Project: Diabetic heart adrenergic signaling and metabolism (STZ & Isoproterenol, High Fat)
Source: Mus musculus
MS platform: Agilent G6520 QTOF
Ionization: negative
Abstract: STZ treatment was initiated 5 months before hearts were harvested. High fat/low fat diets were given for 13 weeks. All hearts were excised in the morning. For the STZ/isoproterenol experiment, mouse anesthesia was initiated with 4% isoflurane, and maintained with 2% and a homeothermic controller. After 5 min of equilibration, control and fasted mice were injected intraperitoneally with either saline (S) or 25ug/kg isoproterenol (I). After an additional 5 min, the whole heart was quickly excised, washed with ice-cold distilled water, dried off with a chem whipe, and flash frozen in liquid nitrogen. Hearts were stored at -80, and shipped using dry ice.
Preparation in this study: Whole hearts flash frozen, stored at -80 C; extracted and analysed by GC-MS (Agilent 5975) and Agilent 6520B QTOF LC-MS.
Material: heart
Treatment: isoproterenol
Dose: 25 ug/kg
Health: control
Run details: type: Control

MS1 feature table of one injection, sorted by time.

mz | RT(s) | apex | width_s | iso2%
395.085 | 561 | 1.1e3 | 8 | -
633.961 | 561 | 9.4e2 | 17 | -
256.078 | 561 | 9.3e2 | 16 | -
429.011 | 562 | 3.6e3 | 18 | -
407.958 | 562 | 3.2e3 | 22 | -
576.003 | 562 | 2.8e3 | 18 | -
561.081 | 562 | 2.1e3 | 17 | -
525.107 | 562 | 1.9e3 | 15 | -
649.195 | 562 | 1.7e3 | 16 | -
329.070 | 562 | 1.6e3 | 22 | -
504.120 | 562 | 1.0e3 | 14 | -
542.022 | 562 | 9.6e2 | 11 | -
102.051 | 562 | 9.6e2 | 34 | -
374.049 | 562 | 9.5e2 | 16 | -
796.186 | 562 | 9.0e2 | 15 | -
657.009 | 562 | 8.9e2 | 12 | -
767.100 | 562 | 8.8e2 | 7 | -
578.001 | 563 | 2.0e3 | 18 | -
599.054 | 563 | 1.7e3 | 16 | -
315.101 | 563 | 1.6e3 | 20 | -
150.008 | 563 | 1.5e3 | 27 | -
263.013 | 563 | 1.5e3 | 11 | -
467.912 | 563 | 1.2e3 | 24 | -
671.170 | 563 | 1.1e3 | 15 | -
635.958 | 563 | 1.1e3 | 19 | -
854.140 | 563 | 1.0e3 | 14 | -
358.062 | 563 | 9.7e2 | 13 | -
709.140 | 563 | 9.3e2 | 7 | -
431.006 | 564 | 2.8e3 | 15 | -
597.059 | 564 | 2.4e3 | 13 | -
260.965 | 564 | 2.1e3 | 20 | -
707.149 | 564 | 1.7e3 | 13 | -
400.080 | 564 | 1.4e3 | 15 | -
271.986 | 564 | 1.3e3 | 11 | -
364.104 | 564 | 1.1e3 | 19 | -
172.051 | 565 | 1.1e3 | 14 | -
306.981 | 565 | 9.9e2 | 20 | -
309.052 | 565 | 9.7e2 | 16 | -
655.020 | 565 | 9.5e2 | 14 | -
729.126 | 565 | 8.4e2 | 12 | -
804.001 | 565 | 8.2e2 | 15 | -
442.110 | 565 | 8.1e2 | 14 | -
336.080 | 566 | 2.1e3 | 20 | -
547.082 | 566 | 1.6e3 | 13 | -
488.964 | 566 | 1.3e3 | 18 | -
504.055 | 566 | 1.3e3 | 7 | -
563.079 | 566 | 1.0e3 | 13 | -
655.011 | 566 | 1.0e3 | 8 | -
914.088 | 566 | 7.9e2 | 13 | -
103.033 | 567 | 3.7e3 | 18 | -
415.017 | 567 | 2.7e3 | 16 | -
397.051 | 567 | 2.4e3 | 18 | -
807.960 | 567 | 1.6e3 | 393 | -
452.991 | 567 | 1.4e3 | 17 | -
465.915 | 567 | 9.8e2 | 23 | -
149.023 | 567 | 8.2e2 | 23 | -
544.041 | 567 | 7.9e2 | 17 | -
264.982 | 568 | 3.8e3 | 23 | -
450.992 | 568 | 1.9e3 | 17 | -
540.029 | 568 | 1.7e3 | 22 | -
455.008 | 568 | 1.5e3 | 26 | -
708.085 | 568 | 1.1e3 | 15 | -
583.064 | 568 | 1.1e3 | 15 | -
619.037 | 568 | 9.4e2 | 18 | -
289.034 | 568 | 9.2e2 | 23 | -
329.232 | 568 | 8.5e2 | 38 | -
486.967 | 569 | 1.3e3 | 17 | -
930.527 | 569 | 1.2e3 | 26 | -
915.521 | 569 | 9.2e2 | 37 | -
469.924 | 569 | 8.4e2 | 30 | -
226.987 | 570 | 2.9e3 | 22 | -
282.948 | 570 | 1.5e3 | 25 | -
228.054 | 570 | 1.4e3 | 28 | -
417.019 | 570 | 1.1e3 | 15 | -
336.004 | 570 | 9.2e2 | 13 | -
271.082 | 570 | 8.7e2 | 20 | -
590.226 | 571 | 2.3e3 | 16 | -
463.023 | 571 | 1.5e3 | 20 | -
284.945 | 571 | 1.1e3 | 25 | -
562.005 | 571 | 9.7e2 | 14 | -
504.047 | 571 | 8.3e2 | 11 | -
266.980 | 572 | 1.4e3 | 15 | -
411.969 | 572 | 1.3e3 | 27 | -
429.939 | 572 | 1.2e3 | 21 | -
431.948 | 572 | 9.0e2 | 6 | -
330.951 | 573 | 3.9e3 | 39 | -
370.942 | 573 | 1.8e3 | 18 | -
204.051 | 573 | 1.3e3 | 12 | -
472.973 | 573 | 1.1e3 | 19 | -
503.012 | 573 | 8.8e2 | 15 | -
312.985 | 574 | 3.0e3 | 22 | -
138.046 | 574 | 1.7e3 | 17 | -
599.208 | 574 | 1.1e3 | 52 | -
269.953 | 574 | 1.1e3 | 7 | -
373.977 | 574 | 1.0e3 | 15 | -
865.546 | 574 | 1.0e3 | 63 | -
833.517 | 574 | 9.4e2 | 26 | -
145.979 | 574 | 8.2e2 | 16 | -
378.955 | 575 | 1.9e3 | 24 | -
322.937 | 575 | 1.4e3 | 16 | -
896.560 | 575 | 1.4e3 | 75 | -
332.949 | 575 | 1.2e3 | 23 | -
248.958 | 575 | 1.0e3 | 61 | -
832.539 | 575 | 1.0e3 | 23 | -
494.866 | 575 | 8.0e2 | 5 | -
477.941 | 576 | 1.2e3 | 22 | -
428.898 | 576 | 9.7e2 | 19 | -
176.036 | 576 | 8.1e2 | 13 | -
779.460 | 576 | 8.1e2 | 25 | -
388.906 | 577 | 1.7e3 | 25 | -
229.959 | 577 | 1.2e3 | 23 | -
138.934 | 577 | 1.1e3 | 29 | -
289.040 | 577 | 9.4e2 | 14 | -
253.205 | 577 | 8.2e2 | 44 | -
156.947 | 578 | 1.1e3 | 14 | -
991.934 | 578 | 9.6e2 | 30 | -
636.186 | 578 | 9.3e2 | 38 | -
390.904 | 578 | 9.2e2 | 29 | -
431.936 | 578 | 8.8e2 | 15 | -
284.254 | 578 | 8.3e2 | 33 | -
324.934 | 578 | 8.2e2 | 14 | -
289.914 | 579 | 1.2e3 | 6 | -
476.904 | 579 | 1.0e3 | 17 | -
347.869 | 579 | 9.1e2 | 11 | -
524.277 | 580 | 3.4e3 | 19 | -
204.959 | 580 | 1.9e3 | 26 | -
164.969 | 580 | 1.7e3 | 31 | -
436.912 | 580 | 1.5e3 | 16 | -
393.876 | 580 | 1.5e3 | 19 | -
371.978 | 580 | 1.4e3 | 6 | -
335.919 | 580 | 1.3e3 | 17 | -
546.261 | 580 | 1.2e3 | 20 | -
405.137 | 581 | 3.1e3 | 56 | -
287.915 | 581 | 2.4e3 | 27 | -
176.973 | 581 | 2.4e3 | 49 | -
327.907 | 581 | 1.7e3 | 24 | -
269.950 | 581 | 1.5e3 | 17 | -
393.880 | 581 | 1.4e3 | 7 | -
544.245 | 581 | 9.8e2 | 25 | -
458.812 | 581 | 8.1e2 | 9 | -
895.560 | 582 | 3.7e3 | 75 | -
864.544 | 582 | 1.6e3 | 70 | -
334.880 | 582 | 1.4e3 | 17 | -
286.876 | 583 | 2.6e3 | 21 | -
182.914 | 583 | 1.4e3 | 11 | -
156.944 | 583 | 1.1e3 | 29 | -
222.920 | 583 | 9.2e2 | 19 | -
395.873 | 583 | 9.1e2 | 10 | -
974.572 | 583 | 8.1e2 | 50 | -
180.916 | 584 | 3.3e3 | 28 | -
294.889 | 584 | 3.2e3 | 20 | -
246.965 | 584 | 1.6e3 | 34 | -
345.873 | 584 | 1.5e3 | 27 | -
385.864 | 584 | 1.1e3 | 20 | -
769.459 | 584 | 9.1e2 | 24 | -
387.869 | 584 | 8.7e2 | 29 | -
327.216 | 585 | 1.5e3 | 71 | -
270.928 | 585 | 1.0e3 | 27 | -
418.947 | 585 | 9.6e2 | 10 | -
354.841 | 585 | 8.2e2 | 15 | -
228.919 | 586 | 4.0e3 | 22 | -
400.852 | 586 | 1.7e3 | 19 | -
180.996 | 586 | 1.5e3 | 44 | -
289.919 | 586 | 1.5e3 | 23 | -
347.874 | 586 | 1.3e3 | 21 | -
375.911 | 586 | 9.1e2 | 20 | -
440.840 | 586 | 7.9e2 | 13 | -
352.846 | 587 | 2.0e3 | 19 | -
156.947 | 587 | 1.3e3 | 10 | -
154.935 | 587 | 1.1e3 | 37 | -
872.512 | 587 | 1.1e3 | 13 | -
410.805 | 587 | 1.1e3 | 12 | -
392.838 | 587 | 1.0e3 | 19 | -
204.902 | 587 | 1.0e3 | 19 | -
784.461 | 587 | 1.0e3 | 39 | -
222.918 | 587 | 9.0e2 | 10 | -
458.805 | 587 | 8.0e2 | 16 | -
116.959 | 588 | 3.4e3 | 49 | -
304.842 | 588 | 2.3e3 | 27 | -
162.950 | 588 | 2.2e3 | 23 | -
248.882 | 588 | 2.0e3 | 26 | -
329.912 | 588 | 1.1e3 | 12 | -
98.944 | 588 | 1.0e3 | 22 | -
362.797 | 588 | 9.6e2 | 15 | -
233.030 | 588 | 8.1e2 | 18 | -
306.839 | 589 | 1.4e3 | 18 | -
288.874 | 589 | 1.0e3 | 20 | -
182.912 | 589 | 9.8e2 | 6 | -
82.021 | 589 | 9.7e2 | 21 | -
346.829 | 589 | 8.6e2 | 12 | -
198.952 | 590 | 1.4e3 | 36 | -
832.524 | 590 | 1.3e3 | 21 | -
231.969 | 590 | 1.2e3 | 18 | -
238.872 | 591 | 2.5e3 | 29 | -
344.834 | 591 | 1.5e3 | 21 | -
453.836 | 591 | 8.8e2 | 18 | -
240.869 | 592 | 1.6e3 | 30 | -
165.999 | 592 | 1.2e3 | 18 | -
208.008 | 592 | 1.1e3 | 10 | -
74.019 | 592 | 1.1e3 | 25 | -
